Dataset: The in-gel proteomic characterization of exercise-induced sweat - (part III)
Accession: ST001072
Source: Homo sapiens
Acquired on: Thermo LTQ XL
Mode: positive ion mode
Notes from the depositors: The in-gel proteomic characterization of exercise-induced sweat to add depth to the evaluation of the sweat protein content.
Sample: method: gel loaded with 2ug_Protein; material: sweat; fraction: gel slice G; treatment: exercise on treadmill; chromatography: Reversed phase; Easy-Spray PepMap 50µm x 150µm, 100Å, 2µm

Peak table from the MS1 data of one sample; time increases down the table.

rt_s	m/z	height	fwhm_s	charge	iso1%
358	395.350	4.9e2	36	-	-
362	608.210	6.3e2	38	-	-
362	819.211	5.6e2	15	-	-
364	368.886	6.2e2	45	-	-
367	654.141	7.3e2	48	-	-
367	760.219	7.0e2	76	-	-
367	476.381	7.0e2	12	-	-
369	1039.268	7.4e2	21	-	-
369	409.440	6.4e2	79	-	-
371	444.140	7.1e2	75	-	-
371	834.237	5.8e2	28	-	-
372	800.184	6.8e2	52	-	-
372	352.872	6.5e2	38	-	-
374	359.044	5.9e2	31	-	-
374	893.230	4.1e2	23	-	-
376	373.321	9.9e2	102	-	-
376	507.099	7.1e2	63	-	-
376	365.377	6.1e2	58	-	-
376	906.259	5.9e2	28	-	-
377	400.350	9.7e2	75	-	-
377	429.894	7.6e2	23	-	-
377	356.893	7.1e2	34	-	-
388	455.267	6.5e2	20	-	-
388	449.095	6.4e2	58	-	-
394	654.142	5.5e2	41	-	-
398	355.087	1.1e3	69	-	-
398	448.098	8.8e2	93	-	-
417	351.362	4.4e2	55	-	-
429	476.380	8.1e2	55	-	-
439	413.266	3.5e3	20	1	21
439	365.105	2.2e3	26	-	-
443	393.297	6.4e3	20	1	22
443	392.287	1.1e3	16	-	-
443	1038.269	7.8e2	96	-	-
447	685.202	1.3e3	20	1	65
448	431.294	5.2e3	10	-	-
448	363.268	1.4e3	7	-	-
470	445.944	3.6e4	307	-	-
470	660.878	2.1e4	115	-	-
470	406.935	1.8e4	223	-	-
470	580.958	1.6e4	146	-	-
470	688.960	8.2e3	46	-	-
470	448.903	7.7e3	46	-	-
485	807.905	3.3e4	292	-	-
485	504.899	2.2e4	238	-	-
485	560.920	1.3e4	123	-	-
485	722.832	1.3e4	161	-	-
485	795.853	1.3e4	207	-	-
485	478.865	1.1e4	115	-	-
485	1197.810	9.6e3	69	-	-
485	428.915	9.5e3	130	-	-
485	576.885	8.6e3	46	-	-
493	564.891	3.5e4	153	-	-
493	544.885	3.0e4	277	-	-
493	462.970	2.4e4	254	-	-
493	582.888	1.9e4	238	-	-
493	440.910	1.3e4	146	-	-
493	682.878	1.1e4	168	-	-
493	728.875	1.1e4	122	-	-
493	812.891	9.3e3	69	-	-
493	1002.796	8.9e3	54	-	-
493	931.831	8.6e3	69	-	-
493	928.885	7.2e3	46	-	-
493	597.921	6.5e3	76	-	-
501	725.851	1.4e4	168	-	-
501	467.948	1.2e4	192	-	-
501	827.848	8.9e3	46	-	-
501	1010.849	6.9e3	38	-	-
508	559.937	3.5e4	277	-	-
508	699.904	2.7e4	269	-	-
508	522.910	2.4e4	223	-	-
508	576.963	2.3e4	322	-	-
508	681.863	1.9e4	130	-	-
508	430.897	1.2e4	46	-	-
508	655.927	1.2e4	238	-	-
508	720.855	1.2e4	184	-	-
508	695.893	1.1e4	92	-	-
508	407.932	8.0e3	107	-	-
508	383.917	8.0e3	54	-	-
508	585.910	7.5e3	76	-	-
516	814.841	3.4e4	277	-	-
516	580.908	2.7e4	238	-	-
516	746.885	2.2e4	307	-	-
516	1046.792	2.0e4	107	-	-
516	851.868	1.5e4	115	-	-
516	566.873	1.3e4	92	-	-
516	1101.831	1.3e4	115	-	-
516	749.853	1.2e4	99	-	-
516	970.801	1.1e4	69	-	-
516	1361.874	1.1e4	61	-	-
516	470.891	6.9e3	76	-	-
524	774.849	2.0e4	215	-	-
524	362.940	1.1e4	168	-	-
524	802.949	9.9e3	161	-	-
524	718.856	9.9e3	107	-	-
524	699.871	9.6e3	84	-	-
524	696.829	9.0e3	76	-	-
524	987.822	8.9e3	53	-	-
531	694.949	2.8e4	207	-	-
531	700.851	2.3e4	284	-	-
531	484.963	2.0e4	215	-	-
531	890.892	1.7e4	169	-	-
531	1605.712	1.3e4	46	-	-
531	782.801	1.1e4	92	-	-
531	1656.781	6.8e3	69	-	-
539	426.921	3.2e4	246	-	-
539	698.947	3.0e4	185	-	-
539	754.916	1.8e4	184	-	-
539	604.885	1.8e4	130	-	-
539	856.809	1.2e4	208	-	-
539	899.799	8.5e3	53	-	-
539	989.817	6.9e3	69	-	-
546	581.918	3.8e4	261	-	-
546	910.819	2.6e4	284	-	-
546	503.914	1.7e4	215	-	-
546	564.967	1.6e4	100	-	-
546	1270.835	1.2e4	100	-	-
546	786.946	1.1e4	130	-	-
546	1358.764	8.3e3	46	-	-
546	606.867	6.8e3	46	-	-
546	751.918	6.6e3	69	-	-
554	833.885	1.7e4	61	-	-
554	1144.777	1.4e4	116	-	-
554	926.877	1.2e4	99	-	-
554	620.938	1.2e4	192	-	-
554	1126.768	1.2e4	61	-	-
554	827.847	1.1e4	39	-	-
554	1618.783	9.5e3	53	-	-
562	443.948	4.0e4	292	-	-
562	998.826	2.2e4	260	-	-
562	463.955	1.5e4	192	-	-
562	408.917	1.5e4	176	-	-
562	830.889	1.3e4	153	-	-
562	501.990	1.3e4	199	-	-
562	1120.829	1.3e4	100	-	-
562	914.797	1.1e4	115	-	-
562	1228.873	9.5e3	54	-	-
562	618.907	8.4e3	115	-	-
562	1774.735	7.2e3	92	-	-
569	952.794	1.6e4	115	-	-
569	1010.851	9.2e3	62	-	-
569	1105.799	7.7e3	123	-	-
577	814.917	1.9e4	177	-	-
577	812.861	1.7e4	231	-	-
577	964.890	1.6e4	84	-	-
577	672.955	1.3e4	138	-	-
577	1139.829	1.1e4	62	-	-
577	711.963	9.7e3	77	-	-
585	568.883	1.6e4	261	-	-
585	1487.769	1.5e4	115	-	-
585	1122.794	1.4e4	192	-	-
585	1735.733	1.3e4	107	-	-
585	1239.823	1.1e4	115	-	-
585	416.035	9.7e3	99	-	-
585	850.904	8.5e3	61	-	-
592	716.882	3.9e4	200	-	-
592	733.908	2.8e4	254	-	-
592	732.897	2.5e4	246	-	-
592	772.926	1.5e4	177	-	-
592	428.994	1.4e4	153	-	-
592	684.836	1.3e4	168	-	-
592	907.849	1.3e4	254	-	-
592	1411.763	1.3e4	208	-	-
592	1098.778	1.1e4	92	-	-
592	658.934	1.0e4	115	-	-
592	1162.785	9.6e3	46	-	-
600	677.888	2.4e4	254	-	-
600	563.929	2.3e4	254	-	-
600	1680.703	2.1e4	116	-	-
600	543.907	1.7e4	168	-	-
600	885.936	1.5e4	200	-	-
600	948.849	1.5e4	107	-	-
600	1074.859	1.2e4	223	-	-
600	506.907	9.8e3	92	-	-
608	1314.774	3.0e4	154	-	-
608	736.868	2.9e4	246	-	-
608	756.876	2.3e4	108	-	-
608	838.837	1.4e4	192	-	-
608	479.899	1.0e4	153	-	-
608	1489.762	7.5e3	77	-	-
615	352.942	3.8e4	284	-	-
615	854.832	2.4e4	292	-	-
615	464.938	2.2e4	284	-	-
615	697.881	1.7e4	337	-	-
615	1042.847	1.7e4	239	-	-
615	1402.832	1.1e4	92	-	-
615	740.903	1.0e4	192	-	-
615	771.943	9.9e3	145	-	-
615	1087.793	9.6e3	168	-	-
623	660.857	3.2e4	254	-	-
623	652.944	2.9e4	254	-	-
623	1602.710	1.8e4	139	-	-
623	887.873	1.8e4	246	-	-
623	1392.766	1.6e4	161	-	-
623	1352.776	1.6e4	170	-	-
623	694.900	1.5e4	292	-	-
623	1023.848	1.4e4	154	-	-
623	864.848	9.3e3	69	-	-
623	618.905	8.0e3	46	-	-
630	1637.757	4.2e4	178	-	-
